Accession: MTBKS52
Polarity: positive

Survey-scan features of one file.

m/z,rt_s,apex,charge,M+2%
101.505,950,1.9e1,-,-
564.546,950,7.6e1,-,-
568.578,950,7.2e1,-,-
622.624,950,6.8e1,-,-
406.332,950,5.8e1,-,-
512.520,950,3.8e1,-,-
537.524,950,3.3e1,-,-
555.574,950,2.7e1,-,-
639.648,950,2.7e1,-,-
647.637,950,2.6e1,-,-
142.994,950,2.4e1,-,-
698.650,950,2.4e1,-,-
651.671,950,2.1e1,-,-
301.150,950,2.0e1,-,-
245.884,950,2.0e1,-,-
354.197,951,7.3e1,-,-
550.527,951,6.3e1,-,-
646.625,951,4.8e1,-,-
595.592,951,3.7e1,-,-
929.594,951,3.6e1,1,-
964.618,951,2.1e1,-,-
524.408,951,2.0e1,-,-
578.561,951,8.7e1,-,-
552.544,951,7.1e1,-,-
650.655,951,5.6e1,-,-
524.521,951,5.3e1,-,-
632.602,951,5.0e1,-,-
664.663,951,4.3e1,-,-
688.682,951,3.1e1,-,-
603.571,951,2.6e1,-,-
700.676,951,2.3e1,-,-
540.546,952,5.3e1,-,-
648.650,952,4.6e1,-,-
638.648,952,4.5e1,-,-
413.271,952,4.2e1,-,-
146.981,952,3.0e1,-,-
601.537,952,2.7e1,-,-
679.687,952,2.5e1,-,-
971.596,952,2.1e1,-,-
533.482,952,2.1e1,-,-
706.721,952,2.0e1,-,-
606.589,952,6.8e1,-,-
441.317,952,5.8e1,-,-
607.602,952,4.3e1,-,-
623.619,952,4.2e1,-,-
526.535,952,3.8e1,-,-
690.691,952,3.3e1,-,-
617.575,952,3.1e1,-,-
537.517,952,2.9e1,-,-
569.579,952,2.8e1,-,-
976.560,952,2.6e1,-,-
535.502,952,2.4e1,-,-
528.546,953,2.4e1,-,-
659.627,953,2.4e1,-,-
600.564,953,2.3e1,-,-
676.673,953,4.1e1,-,-
651.649,953,2.3e1,-,-
633.616,954,3.9e1,-,-
600.551,954,2.7e1,-,-
640.583,954,2.3e1,-,-
693.688,954,1.9e1,-,-
564.550,954,7.5e1,-,-
622.620,954,6.3e1,1,-
636.628,954,5.7e1,-,-
588.548,954,5.5e1,-,-
689.483,954,5.5e1,-,-
485.349,954,5.1e1,-,-
512.513,954,4.4e1,-,-
593.585,954,4.2e1,-,-
609.613,954,3.8e1,-,-
702.691,954,3.0e1,-,-
313.269,954,2.8e1,-,-
496.488,954,2.7e1,-,-
527.424,954,2.6e1,-,-
103.958,954,1.9e1,-,-
578.569,955,8.1e1,-,-
604.580,955,7.2e1,-,-
536.522,955,4.8e1,-,-
526.525,955,4.7e1,-,-
633.413,955,4.5e1,-,-
565.546,955,3.2e1,-,-
539.539,955,2.7e1,-,-
708.740,955,2.4e1,-,-
550.527,955,7.1e1,-,-
620.606,955,6.9e1,-,-
674.645,955,3.9e1,-,-
542.564,955,3.2e1,-,-
649.401,955,2.7e1,-,-
419.300,955,2.4e1,-,-
828.489,955,2.2e1,-,-
604.574,956,6.5e1,-,-
601.424,956,6.4e1,-,-
538.527,956,6.0e1,-,-
602.566,956,5.0e1,1,-
567.565,956,4.3e1,-,-
560.509,956,4.2e1,-,-
339.182,956,3.3e1,-,-
508.489,956,3.3e1,-,-
383.264,956,3.2e1,-,-
680.701,956,3.0e1,-,-
